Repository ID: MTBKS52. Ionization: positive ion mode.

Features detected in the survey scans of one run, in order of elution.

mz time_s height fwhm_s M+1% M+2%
143.961 828 6.8e1 5 - -
139.019 828 1.3e1 9 - -
566.530 828 1.1e1 4 - -
101.504 828 8.1e0 4 - -
139.994 829 6.1e1 6 - -
149.969 829 1.0e1 3 - -
158.968 829 4.8e1 8 - -
187.973 829 1.3e1 4 - -
619.648 829 7.1e0 5 - -
113.965 830 2.3e1 9 - -
538.531 830 1.7e1 3 - -
112.519 831 5.2e1 15 - -
110.519 831 9.1e0 6 - -
313.900 832 2.4e1 4 - -
185.990 832 1.9e1 4 - -
243.888 833 3.9e1 6 - -
100.017 833 2.1e1 4 - -
101.014 833 1.0e1 4 - -
101.072 833 4.2e1 12 - -
258.902 833 1.9e1 5 - -
143.961 834 7.5e1 6 - -
606.580 834 1.4e1 6 - -
488.404 834 1.1e1 3 - -
137.975 834 1.0e1 3 - -
124.958 835 6.1e0 8 - -
145.960 835 3.6e1 5 - -
111.523 836 9.1e1 39 - -
140.955 836 2.1e1 3 - -
522.484 836 1.3e1 3 - -
284.921 836 4.7e1 5 - -
550.503 836 2.7e1 5 - -
100.010 836 1.9e1 4 - -
620.650 836 1.4e1 4 - -
604.582 837 1.4e1 7 - -
110.521 837 1.8e1 5 - -
154.978 838 5.2e1 5 - -
285.907 838 1.0e1 3 - -
448.390 838 9.1e0 4 - -
101.008 838 9.1e0 3 - -
413.266 839 1.0e1 6 - -
592.571 839 1.6e1 5 - -
114.013 839 1.4e1 5 - -
100.008 839 1.2e1 4 - -
154.974 840 5.1e1 4 - -
672.602 841 1.5e1 4 - -
143.963 841 7.9e1 5 - -
510.498 841 2.2e1 6 - -
393.241 841 8.8e0 4 - -
141.961 842 6.8e1 4 - -
139.993 842 6.0e1 6 - -
560.505 842 1.1e1 5 - -
144.986 842 2.2e1 6 - -
546.512 842 1.9e1 4 - -
354.918 842 1.4e1 5 - -
619.412 843 1.6e1 5 - -
534.491 844 2.0e1 6 - -
488.391 844 1.4e1 6 - -
115.971 844 1.2e1 6 - -
454.454 844 2.1e1 5 - -
582.579 844 1.3e1 3 - -
141.967 845 8.9e1 6 - -
540.530 845 1.9e1 4 - -
112.521 845 5.8e1 10 - -
100.510 846 7.5e1 34 - -
440.429 846 1.7e1 3 - -
602.591 847 1.5e1 6 - -
468.446 847 1.4e1 5 - -
113.019 847 5.4e1 14 - -
140.998 847 5.1e1 7 - -
526.553 847 1.7e1 6 - -
466.438 848 2.7e1 9 - -
634.678 848 8.0e0 4 - -
101.007 849 1.2e1 3 - -
111.525 849 9.2e1 7 - -
616.633 849 1.1e1 4 - -
594.594 850 2.0e1 3 - -
143.965 850 7.7e1 7 - -
110.019 851 8.0e1 20 - -
492.469 851 2.5e1 8 - -
188.001 851 1.0e1 4 - -
141.962 851 6.3e1 5 - -
174.965 851 1.0e1 4 - -
602.629 851 8.2e0 4 - -
140.964 852 2.0e1 3 - -
393.278 852 1.6e1 3 - -
399.341 852 1.8e1 4 - -
146.986 852 1.7e1 6 - -
113.965 852 1.7e1 5 - -
179.012 852 1.3e1 6 - -
154.974 853 6.8e1 4 - -
144.977 853 2.6e1 2 - -
582.600 853 1.7e1 6 - -
469.467 853 1.1e1 3 - -
101.073 854 5.1e1 14 - -
110.521 854 1.5e1 12 - -
188.975 854 1.3e1 7 - -
137.976 854 9.5e0 4 - -
355.270 854 2.1e1 3 - -
539.557 854 1.4e1 4 - -
452.425 855 2.4e1 3 - -
617.398 855 2.4e1 3 - -
636.640 855 2.1e1 9 - -
711.481 855 3.0e1 4 - -
594.584 855 1.9e1 6 - -
470.471 855 1.4e1 5 - -
153.954 855 1.4e1 6 - -
140.999 856 5.7e1 5 - -
480.464 856 3.1e1 3 - -
647.615 857 1.8e1 4 - -
140.958 857 1.5e1 4 - -
144.978 857 2.7e1 4 - -
226.011 858 1.0e1 5 - -
606.577 858 2.7e1 2 - -
145.962 859 3.5e1 6 - -
158.963 859 3.3e1 5 - -
522.480 859 1.8e1 4 - -
581.372 859 8.1e0 3 - -
493.439 860 9.1e0 4 - -
436.363 861 8.1e0 3 - -
141.002 862 5.8e1 4 - -
672.474 862 1.3e1 3 - -
141.960 863 6.8e1 3 - -
139.988 863 4.5e1 5 - -
532.466 863 3.0e1 4 - -
670.591 864 4.2e1 5 - -
158.971 864 3.3e1 4 - -
632.612 864 2.7e1 4 - -
491.460 864 1.2e1 4 - -
141.984 865 4.0e1 3 - -
443.337 865 3.5e1 5 - -
636.623 865 1.9e1 4 - -
185.986 865 1.8e1 7 - -
183.965 865 2.7e1 8 - -
524.552 865 1.9e1 4 - -
590.640 865 1.2e1 4 - -
542.534 866 1.0e1 4 - -
626.586 866 9.1e0 4 - -
682.639 866 8.4e0 4 - -
112.521 866 5.1e1 7 - -
355.289 866 3.3e1 3 - -
224.988 866 3.1e1 7 - -
442.437 866 1.5e1 4 - -
481.450 866 1.3e1 5 - -
145.958 867 3.9e1 4 - -
140.948 867 9.6e0 3 - -
144.991 868 2.6e1 6 - -
543.490 868 9.1e0 5 - -
552.534 868 3.3e1 5 - -
630.623 869 1.6e1 2 - -
544.506 869 1.6e1 8 - -
101.069 869 4.6e1 9 - -
602.632 869 1.4e1 3 - -
586.502 869 1.3e1 5 - -
141.001 870 6.4e1 7 - -
523.484 870 1.5e1 5 - -
520.482 870 3.5e1 5 - -
112.514 870 3.1e1 4 - -
532.454 870 1.9e1 6 - -
108.024 870 1.1e1 5 - -
101.511 871 1.4e1 6 - -
541.544 871 1.5e1 6 - -
536.519 872 3.7e1 4 - -
493.443 872 1.6e1 9 - -
562.517 872 3.1e1 2 - -
602.554 872 2.4e1 4 - -
113.969 872 1.6e1 7 - -
110.523 872 1.0e1 3 - -
689.633 872 9.1e0 3 - -
686.635 873 1.6e1 5 - -
138.979 874 1.0e1 4 - -
139.989 874 5.0e1 3 - -
617.590 874 1.4e1 5 - -
143.965 875 8.5e1 5 - -
551.527 875 2.1e1 10 - -
656.634 875 1.1e1 3 - -
522.480 875 3.9e1 2 - -
158.963 875 3.0e1 3 - -
495.480 876 3.3e1 7 - -
518.444 876 3.0e1 7 - -
560.512 877 2.8e1 4 - -
592.573 878 4.5e1 5 - -
536.538 878 3.7e1 4 - -
590.555 878 3.4e1 4 - -
672.604 878 2.5e1 5 - -
354.926 878 1.8e1 5 - -
554.568 878 3.3e1 4 - -
591.535 879 1.3e1 6 - -
628.549 879 1.6e1 4 - -
146.983 879 1.4e1 3 - -
494.460 880 5.8e1 5 - -
632.598 880 3.0e1 3 - -
457.315 880 1.0e1 4 - -
478.440 880 3.4e1 4 - -
616.567 880 2.8e1 4 - -
101.073 881 5.4e1 8 - -
674.672 881 2.2e1 9 - -
113.961 881 1.1e1 8 - -
284.913 882 5.7e1 4 - -
453.426 882 1.0e1 4 - -
465.442 882 8.4e0 6 - -
